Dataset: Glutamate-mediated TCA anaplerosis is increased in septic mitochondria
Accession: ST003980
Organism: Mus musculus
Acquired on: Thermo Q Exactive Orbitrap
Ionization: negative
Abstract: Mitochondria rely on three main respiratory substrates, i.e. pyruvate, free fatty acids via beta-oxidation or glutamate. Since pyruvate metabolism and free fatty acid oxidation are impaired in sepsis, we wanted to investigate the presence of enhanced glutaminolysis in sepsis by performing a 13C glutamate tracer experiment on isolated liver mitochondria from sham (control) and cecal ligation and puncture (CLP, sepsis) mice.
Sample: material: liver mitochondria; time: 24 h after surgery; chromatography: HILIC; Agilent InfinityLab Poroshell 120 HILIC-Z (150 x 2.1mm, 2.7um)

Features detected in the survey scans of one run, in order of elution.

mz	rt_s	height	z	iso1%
89.025	137	6.7e5	-	-
130.088	141	2.5e6	-	-
208.071	141	3.2e5	-	-
130.088	143	4.9e6	-	-
258.147	144	2.9e5	-	-
472.205	147	2.4e5	-	-
208.071	150	3.2e5	1	8
141.017	151	3.2e6	-	-
159.103	151	1.4e6	-	-
127.015	151	1.0e6	-	-
121.030	151	9.3e5	-	-
136.041	151	4.0e5	-	-
173.093	151	3.1e5	-	-
144.067	151	2.4e5	-	-
135.031	151	2.0e5	-	-
212.076	153	5.1e6	-	-
208.061	154	3.8e5	-	-
208.061	154	3.1e5	-	-
361.142	161	2.1e5	-	-
141.017	162	3.0e6	-	-
180.067	162	1.4e6	1	10
208.071	163	2.8e5	-	-
453.139	165	2.0e5	-	-
141.017	167	3.5e6	-	-
243.063	167	6.2e5	1	11
452.136	167	1.2e6	-	-
279.040	168	2.7e5	1	15
360.099	174	6.6e5	1	12
141.017	175	3.4e6	-	-
151.026	175	2.7e6	1	6
187.109	175	1.4e6	-	-
208.071	175	2.3e5	-	-
151.026	179	2.5e6	-	-
141.017	179	4.0e6	-	-
173.094	180	2.4e5	-	-
217.120	181	1.0e6	1	9
79.957	182	3.3e5	-	-
208.061	182	3.0e5	-	-
141.017	185	3.9e6	-	-
122.025	185	7.8e5	-	-
